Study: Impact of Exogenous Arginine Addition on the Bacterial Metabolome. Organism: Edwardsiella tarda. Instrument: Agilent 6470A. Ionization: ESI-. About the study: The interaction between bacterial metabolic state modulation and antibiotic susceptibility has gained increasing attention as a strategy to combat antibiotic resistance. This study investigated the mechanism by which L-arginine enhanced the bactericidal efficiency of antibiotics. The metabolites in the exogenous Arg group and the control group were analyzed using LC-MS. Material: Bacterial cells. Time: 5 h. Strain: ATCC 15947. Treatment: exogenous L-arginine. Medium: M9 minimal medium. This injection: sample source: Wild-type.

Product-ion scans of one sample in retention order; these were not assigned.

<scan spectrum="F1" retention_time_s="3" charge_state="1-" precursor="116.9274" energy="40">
<mz>73.028 99.925 100.925 116.928</mz>
<intensity>0.01 0.18 0.02 1.00</intensity>
</scan>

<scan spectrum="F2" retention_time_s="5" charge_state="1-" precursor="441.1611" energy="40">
<mz>77.483 97.723 99.925 109.632 123.826 221.240 221.728 283.798</mz>
<intensity>0.41 0.32 0.41 0.31 0.32 0.33 1.00 0.63</intensity>
</scan>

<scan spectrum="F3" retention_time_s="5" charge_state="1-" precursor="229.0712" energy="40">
<mz>73.029 95.013 99.924 103.919 111.007 125.022 127.001 139.003 148.861 154.998 170.019 171.029 185.926 199.851 210.198 220.110 220.137 229.071</mz>
<intensity>0.17 0.22 1.00 0.26 0.48 0.16 0.17 0.20 0.14 0.23 0.19 0.28 0.24 0.21 0.17 0.37 0.75 0.59</intensity>
</scan>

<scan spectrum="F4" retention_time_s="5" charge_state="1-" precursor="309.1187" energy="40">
<mz>74.953 87.924 102.948 103.919 118.942 130.888 146.883 146.937 174.878 175.849 176.857 178.872 190.873 190.928 193.860 197.877 212.878 218.868 234.862 236.878 262.857 280.869</mz>
<intensity>0.13 0.59 1.00 0.79 0.17 0.34 0.27 0.59 0.53 0.18 0.13 0.19 0.25 0.26 0.29 0.14 0.17 0.59 0.14 0.22 0.27 0.50</intensity>
</scan>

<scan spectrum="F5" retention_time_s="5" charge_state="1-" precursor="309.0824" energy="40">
<mz>87.924 90.932 102.948 103.919 118.942 130.887 146.883 146.937 162.878 174.878 175.849 176.857 178.873 190.873 190.927 193.860 197.876 212.879 218.868 236.879 262.858 280.869</mz>
<intensity>0.69 0.14 1.00 0.84 0.14 0.36 0.29 0.71 0.13 0.57 0.23 0.21 0.29 0.29 0.27 0.27 0.14 0.10 0.54 0.20 0.31 0.43</intensity>
</scan>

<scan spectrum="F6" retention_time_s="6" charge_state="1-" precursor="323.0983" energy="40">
<mz>87.924 99.925 102.947 103.919 116.964 130.887 146.938 174.878 174.955 175.849 178.873 190.927 193.860 204.889 218.774 218.868 222.863 234.900 236.880 250.894 262.857 280.869</mz>
<intensity>0.28 0.20 0.35 0.49 0.21 0.75 0.37 1.00 0.18 0.18 0.30 0.17 0.33 0.17 0.47 0.62 0.18 0.21 0.24 0.33 0.47 0.46</intensity>
</scan>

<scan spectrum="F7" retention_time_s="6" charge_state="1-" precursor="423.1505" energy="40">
<mz>87.924 99.007 99.924 101.922 102.072 103.919 115.919 116.026 174.877 175.850 222.277 283.802 289.244</mz>
<intensity>0.31 0.27 1.00 0.31 0.25 0.51 0.74 0.24 0.28 0.29 0.56 0.65 0.27</intensity>
</scan>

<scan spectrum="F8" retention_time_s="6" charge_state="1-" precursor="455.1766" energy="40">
<mz>103.919 174.954 219.041 283.802 443.128</mz>
<intensity>0.21 0.14 1.00 0.22 0.15</intensity>
</scan>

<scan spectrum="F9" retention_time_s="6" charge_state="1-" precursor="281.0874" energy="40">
<mz>59.013 87.924 103.919 114.866 130.942 173.912 174.877 175.849 193.860 197.872 218.869 221.249 229.105 241.011</mz>
<intensity>0.21 0.45 1.00 0.18 0.23 0.23 0.28 0.29 0.26 0.25 0.26 0.97 0.21 0.28</intensity>
</scan>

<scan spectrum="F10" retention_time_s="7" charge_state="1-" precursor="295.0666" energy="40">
<mz>87.924 103.919 113.023 130.943 146.883 174.931 174.955 175.848 183.911 187.850 193.859 205.860 220.937 222.863 224.861 250.841 250.894 266.836 268.851 282.830 283.800 283.834</mz>
<intensity>0.48 0.75 0.16 0.22 0.45 0.16 0.15 0.17 0.15 0.16 0.31 0.22 0.63 0.19 0.40 0.37 0.32 0.30 0.34 1.00 0.21 0.26</intensity>
</scan>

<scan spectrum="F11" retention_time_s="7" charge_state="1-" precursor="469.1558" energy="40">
<mz>99.925 102.948 103.919 130.888 139.875 146.960 174.878 174.955 178.873 193.860 212.878 218.868 219.944 280.869 283.801 322.881</mz>
<intensity>0.20 0.18 0.44 0.49 0.18 0.31 0.96 0.47 0.19 0.20 0.22 0.45 1.00 0.42 0.23 1.00</intensity>
</scan>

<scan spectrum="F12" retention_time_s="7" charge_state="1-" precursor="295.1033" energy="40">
<mz>59.013 87.924 99.925 103.919 146.883 151.073 170.962 175.849 176.858 178.873 183.911 190.872 193.860 195.878 205.861 212.879 224.862 250.842 250.894 266.834 280.868 282.831</mz>
<intensity>0.22 0.46 0.16 0.61 0.36 0.15 0.13 0.20 0.20 0.18 0.22 0.17 0.28 0.18 0.29 0.37 0.20 0.34 0.39 0.19 0.20 1.00</intensity>
</scan>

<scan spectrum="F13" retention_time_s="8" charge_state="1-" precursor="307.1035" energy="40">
<mz>87.924 102.922 103.919 104.927 116.963 123.945 146.938 160.954 161.870 173.870 174.956 175.849 177.865 178.873 189.865 193.860 195.876 217.860 223.871 250.895 263.866 307.105</mz>
<intensity>0.46 0.08 1.00 0.09 0.10 0.07 0.07 0.07 0.11 0.16 0.07 0.22 0.09 0.10 0.15 0.36 0.19 0.21 0.07 0.07 0.13 0.12</intensity>
</scan>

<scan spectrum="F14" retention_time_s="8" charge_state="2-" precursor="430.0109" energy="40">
<mz>78.958 80.591 99.924 102.857 119.977 134.045 218.706 218.756 224.799 261.669 266.554 430.008 601.181 860.435</mz>
<intensity>1.00 0.05 0.11 0.05 0.06 0.07 0.12 0.05 0.07 0.06 0.05 0.08 0.06 0.07</intensity>
</scan>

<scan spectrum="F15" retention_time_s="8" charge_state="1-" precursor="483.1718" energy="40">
<mz>87.924 99.925 102.948 103.919 130.887 146.938 146.960 174.877 174.954 190.927 218.868 219.886 219.912 262.856 280.869 283.801 336.231 364.800</mz>
<intensity>0.29 0.23 0.58 0.33 0.34 0.58 0.20 0.54 0.45 0.60 0.50 1.00 0.44 0.33 0.26 0.23 0.18 0.24</intensity>
</scan>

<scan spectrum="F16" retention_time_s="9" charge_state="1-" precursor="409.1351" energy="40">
<mz>78.958 87.924 99.925 103.919 130.887 146.883 174.877 176.856 178.872 193.860 212.878 218.868 218.925 224.789 263.775 276.842 282.793 283.799 284.804 308.809 340.837 352.799</mz>
<intensity>1.00 0.46 0.36 0.36 0.29 0.27 0.56 0.24 0.19 0.24 0.23 0.43 0.21 0.19 0.24 0.27 0.21 0.31 0.20 0.43 0.19 0.42</intensity>
</scan>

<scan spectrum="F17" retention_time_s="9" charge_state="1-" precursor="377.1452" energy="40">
<mz>79.018 97.028 99.008 99.925 100.924 103.919 111.008 111.044 115.919 130.943 146.882 146.937 170.869 172.861 178.873 205.860 211.217 212.877 281.805 290.784 291.771 377.146</mz>
<intensity>0.30 0.14 0.23 1.00 0.16 0.49 0.19 0.16 0.19 0.22 0.16 0.17 0.16 0.16 0.16 0.31 0.15 0.23 0.21 0.16 0.17 0.39</intensity>
</scan>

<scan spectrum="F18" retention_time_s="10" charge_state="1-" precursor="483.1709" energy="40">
<mz>87.924 99.925 102.948 103.919 105.068 118.965 130.887 146.937 146.960 165.855 174.877 174.955 178.875 190.927 193.860 218.868 262.858 280.868 283.801 352.801 360.212 364.797</mz>
<intensity>0.29 0.28 0.95 0.31 0.16 0.21 0.42 1.00 0.35 0.17 0.92 0.51 0.19 0.87 0.23 0.61 0.45 0.37 0.48 0.17 0.17 0.27</intensity>
</scan>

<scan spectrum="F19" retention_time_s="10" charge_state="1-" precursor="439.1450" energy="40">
<mz>78.958 87.924 99.925 103.919 115.919 175.849 176.857 193.859 195.877 217.859 224.805 224.828 263.775 267.807 279.769 282.795 283.801 284.809 290.152 346.236 385.830 393.001</mz>
<intensity>0.14 0.25 0.17 0.53 0.17 0.24 0.17 0.32 0.13 0.12 0.22 0.12 0.23 0.16 0.32 0.13 1.00 0.17 0.12 0.12 0.13 0.14</intensity>
</scan>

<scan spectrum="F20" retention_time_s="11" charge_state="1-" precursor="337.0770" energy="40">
<mz>58.958 87.924 102.948 103.919 128.892 130.888 146.938 147.939 172.883 174.878 175.849 190.928 216.872 218.868 219.212 236.879 262.859 280.868</mz>
<intensity>0.08 0.19 1.00 0.10 0.03 0.06 0.79 0.03 0.03 0.08 0.02 0.40 0.04 0.07 0.04 0.03 0.03 0.03</intensity>
</scan>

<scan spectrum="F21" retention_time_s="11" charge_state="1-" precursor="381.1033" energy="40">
<mz>78.958 87.924 102.947 103.919 130.888 146.937 163.016 174.878 190.928 191.011 193.860 208.037 212.879 219.932 248.847 263.775 279.770 283.800 292.837 308.809 339.078 352.799</mz>
<intensity>0.48 0.24 0.37 0.26 0.13 0.32 0.32 0.11 0.29 0.37 0.12 0.30 0.13 0.11 0.13 0.14 0.14 0.42 0.25 0.11 1.00 0.12</intensity>
</scan>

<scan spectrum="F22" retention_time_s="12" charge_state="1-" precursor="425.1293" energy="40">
<mz>87.924 103.919 130.888 146.883 174.878 175.849 176.857 190.873 193.860 194.867 212.878 220.099 224.860 252.818 263.775 278.853 280.814 283.802 284.808 308.808 324.802 352.799</mz>
<intensity>0.83 0.63 0.39 1.00 0.51 0.29 0.57 0.80 0.54 0.29 0.75 0.41 0.29 0.35 0.30 0.81 0.35 0.53 0.32 0.84 0.34 0.67</intensity>
</scan>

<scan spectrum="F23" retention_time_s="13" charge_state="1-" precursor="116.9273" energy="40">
<mz>71.013 73.028 99.925 100.925 116.928</mz>
<intensity>0.01 0.02 0.19 0.03 1.00</intensity>
</scan>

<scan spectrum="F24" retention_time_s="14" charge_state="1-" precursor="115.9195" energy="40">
<mz>72.992 73.028 99.925 100.925 100.987 115.920</mz>
<intensity>0.02 0.01 0.41 0.01 0.02 1.00</intensity>
</scan>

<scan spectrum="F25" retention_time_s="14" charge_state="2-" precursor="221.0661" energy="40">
<mz>87.924 88.932 88.968 90.947 102.948 103.919 104.927 105.934 106.942 123.945 130.942 132.958 145.929 146.937 176.948 176.971 177.956</mz>
<intensity>0.54 0.04 0.13 0.02 0.06 1.00 0.11 0.06 0.06 0.09 0.08 0.20 0.03 0.04 0.08 0.02 0.06</intensity>
</scan>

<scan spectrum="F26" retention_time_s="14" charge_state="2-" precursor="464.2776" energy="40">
<mz>78.958 87.924 99.925 103.919 146.960 174.955 175.849 193.860 196.038 222.812 263.775 263.810 267.233 267.806 279.770 283.801 307.804 351.792 369.803 395.779 413.794 464.277</mz>
<intensity>0.10 0.05 0.11 0.05 0.04 0.06 0.05 0.08 0.08 0.05 0.11 0.04 1.00 0.07 0.18 0.72 0.10 0.15 0.13 0.16 0.07 0.47</intensity>
</scan>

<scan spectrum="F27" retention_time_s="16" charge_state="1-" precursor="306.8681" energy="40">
<mz>53.898 113.878 128.050 219.128 219.154 244.203</mz>
<intensity>0.22 0.22 0.23 0.58 1.00 0.27</intensity>
</scan>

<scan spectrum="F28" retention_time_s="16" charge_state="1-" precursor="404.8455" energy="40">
<mz>53.281 59.157 59.452 65.140 89.499 99.398 116.017 121.198 219.880 303.447</mz>
<intensity>0.14 0.15 0.15 0.18 0.16 0.17 0.15 0.16 1.00 0.16</intensity>
</scan>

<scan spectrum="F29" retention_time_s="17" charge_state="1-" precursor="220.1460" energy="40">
<mz>65.954 129.978 148.052 205.123 220.146</mz>
<intensity>0.01 0.01 0.05 0.26 1.00</intensity>
</scan>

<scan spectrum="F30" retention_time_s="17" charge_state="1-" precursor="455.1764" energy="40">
<mz>64.579 68.622 80.243 89.659 96.830 104.107 147.754 218.501 218.546 224.816 267.711</mz>
<intensity>0.56 0.54 0.54 0.55 0.57 0.53 0.55 1.00 0.64 0.86 0.76</intensity>
</scan>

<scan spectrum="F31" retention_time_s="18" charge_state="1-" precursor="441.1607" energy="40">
<mz>53.130 54.276 86.321 130.109 223.278 271.072</mz>
<intensity>0.30 0.32 0.30 0.32 1.00 0.32</intensity>
</scan>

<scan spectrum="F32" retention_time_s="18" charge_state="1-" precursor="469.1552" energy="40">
<mz>68.017 122.089 130.000 165.951 178.123 278.707 361.876</mz>
<intensity>0.59 0.90 1.00 0.60 0.67 0.66 0.71</intensity>
</scan>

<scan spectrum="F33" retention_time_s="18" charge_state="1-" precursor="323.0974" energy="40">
<mz>51.971 106.898 219.907 220.005 224.807 239.089</mz>
<intensity>0.49 0.48 0.72 0.56 1.00 0.49</intensity>
</scan>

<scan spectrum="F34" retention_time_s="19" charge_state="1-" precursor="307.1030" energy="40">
<mz>185.838 196.873 219.944 219.970</mz>
<intensity>0.25 0.28 1.00 0.47</intensity>
</scan>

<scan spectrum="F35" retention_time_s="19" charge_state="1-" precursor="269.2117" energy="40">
<mz>94.896 269.212</mz>
<intensity>0.06 1.00</intensity>
</scan>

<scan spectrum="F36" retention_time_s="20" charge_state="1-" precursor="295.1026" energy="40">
<mz>66.177 76.239 85.175 108.419 220.710 253.411</mz>
<intensity>0.34 0.26 0.27 0.28 1.00 0.30</intensity>
</scan>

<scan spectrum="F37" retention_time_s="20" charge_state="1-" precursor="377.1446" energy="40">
<mz>79.018 97.028 99.008 203.940 220.199 226.153 377.146</mz>
<intensity>0.40 0.19 0.18 0.17 1.00 0.19 0.24</intensity>
</scan>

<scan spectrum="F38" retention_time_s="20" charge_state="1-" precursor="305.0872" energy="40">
<mz>52.064 71.013 99.008 189.942 221.040</mz>
<intensity>0.18 0.22 0.58 0.20 1.00</intensity>
</scan>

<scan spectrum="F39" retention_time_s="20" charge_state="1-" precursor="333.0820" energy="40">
<mz>98.155 99.571 112.866 219.408 294.368 303.439</mz>
<intensity>0.12 0.10 0.11 1.00 0.14 0.16</intensity>
</scan>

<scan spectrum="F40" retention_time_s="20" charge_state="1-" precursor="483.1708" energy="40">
<mz>79.042 178.805 189.779 194.882</mz>
<intensity>0.88 1.00 0.90 0.80</intensity>
</scan>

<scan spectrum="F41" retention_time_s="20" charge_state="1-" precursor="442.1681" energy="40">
<mz>86.000 89.098 340.998 341.124</mz>
<intensity>0.89 0.81 1.00 0.87</intensity>
</scan>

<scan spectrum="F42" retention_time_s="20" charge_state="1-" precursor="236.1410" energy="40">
<mz>96.943 113.023 151.076 183.110 205.838 210.760 219.233 219.260 221.118 236.140</mz>
<intensity>0.08 0.09 0.13 0.08 0.08 0.09 0.19 0.55 0.26 1.00</intensity>
</scan>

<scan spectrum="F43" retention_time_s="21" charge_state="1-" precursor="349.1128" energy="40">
<mz>59.012 61.988 140.855 224.802 224.824 232.114 239.224</mz>
<intensity>0.59 0.62 0.59 1.00 0.77 0.62 0.54</intensity>
</scan>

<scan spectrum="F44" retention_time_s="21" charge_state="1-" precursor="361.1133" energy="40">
<mz>52.182 53.344 59.561 61.855 77.239 85.778 119.530 127.002 221.575 221.600 247.840</mz>
<intensity>0.27 0.27 0.24 0.24 0.24 0.22 0.29 0.31 0.45 1.00 0.30</intensity>
</scan>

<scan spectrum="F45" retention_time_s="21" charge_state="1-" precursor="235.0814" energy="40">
<mz>100.852 207.140 222.245 222.270</mz>
<intensity>0.41 0.51 1.00 0.74</intensity>
</scan>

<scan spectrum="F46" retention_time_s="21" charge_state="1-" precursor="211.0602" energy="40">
<mz>111.008</mz>
<intensity>1.00</intensity>
</scan>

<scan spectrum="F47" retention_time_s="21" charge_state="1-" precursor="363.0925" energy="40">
<mz>53.734 65.522 71.683 79.017 177.724 210.681 219.543 219.569</mz>
<intensity>0.24 0.23 0.24 0.24 0.25 0.22 1.00 0.68</intensity>
</scan>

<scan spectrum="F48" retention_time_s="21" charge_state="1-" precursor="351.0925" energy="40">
<mz>50.239 52.658 54.378 62.201 70.241 85.190 89.852 102.809 153.834 191.385 194.022 220.467 331.051</mz>
<intensity>0.16 0.18 0.16 0.16 0.17 0.17 0.16 0.16 0.19 0.19 0.19 1.00 0.18</intensity>
</scan>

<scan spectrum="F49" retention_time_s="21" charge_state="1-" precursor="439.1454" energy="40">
<mz>95.959 224.807 233.844 424.841</mz>
<intensity>0.98 0.83 1.00 0.82</intensity>
</scan>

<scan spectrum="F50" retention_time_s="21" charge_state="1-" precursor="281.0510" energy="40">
<mz>54.062 219.754 240.881</mz>
<intensity>0.54 1.00 0.51</intensity>
</scan>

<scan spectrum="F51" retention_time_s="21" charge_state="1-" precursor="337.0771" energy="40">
<mz>59.901 173.809 181.217 191.239 223.953 223.973</mz>
<intensity>0.50 0.51 0.50 0.52 1.00 0.67</intensity>
</scan>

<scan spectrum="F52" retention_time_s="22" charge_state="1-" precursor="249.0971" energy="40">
<mz>71.013 164.101 220.168 241.747</mz>
<intensity>0.24 0.15 1.00 0.17</intensity>
</scan>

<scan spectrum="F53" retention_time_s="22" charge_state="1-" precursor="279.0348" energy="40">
<mz>93.073 162.997 224.805 224.827</mz>
<intensity>0.60 0.45 1.00 0.77</intensity>
</scan>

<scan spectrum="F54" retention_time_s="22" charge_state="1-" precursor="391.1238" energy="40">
<mz>89.977 148.896 186.135 243.137 348.338</mz>
<intensity>0.86 0.92 0.98 1.00 0.97</intensity>
</scan>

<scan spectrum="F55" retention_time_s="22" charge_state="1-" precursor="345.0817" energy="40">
<mz>62.009 65.825 80.436 80.900 83.155 223.181</mz>
<intensity>0.30 0.29 0.31 0.31 0.32 1.00</intensity>
</scan>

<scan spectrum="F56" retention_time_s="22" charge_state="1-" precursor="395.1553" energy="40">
<mz>65.079 216.027 219.915 219.942</mz>
<intensity>0.27 0.26 0.88 1.00</intensity>
</scan>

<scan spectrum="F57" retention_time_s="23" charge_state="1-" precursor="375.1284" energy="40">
<mz>105.018 172.011 174.967 221.129 249.802</mz>
<intensity>0.18 0.18 0.19 1.00 0.24</intensity>
</scan>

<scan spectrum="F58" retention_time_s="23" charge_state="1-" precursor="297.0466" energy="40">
<mz>50.941 87.014 94.021 128.105 149.008 221.164 264.984 297.046</mz>
<intensity>0.14 0.15 0.15 0.14 0.69 0.69 0.41 1.00</intensity>
</scan>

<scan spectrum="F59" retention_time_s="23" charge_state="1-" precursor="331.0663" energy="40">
<mz>54.271 91.735 96.588 132.574 220.846 220.872</mz>
<intensity>0.29 0.30 0.28 0.30 1.00 0.67</intensity>
</scan>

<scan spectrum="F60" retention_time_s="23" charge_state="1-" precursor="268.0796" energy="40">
<mz>120.824 200.625 219.581 250.840</mz>
<intensity>0.13 0.14 1.00 0.12</intensity>
</scan>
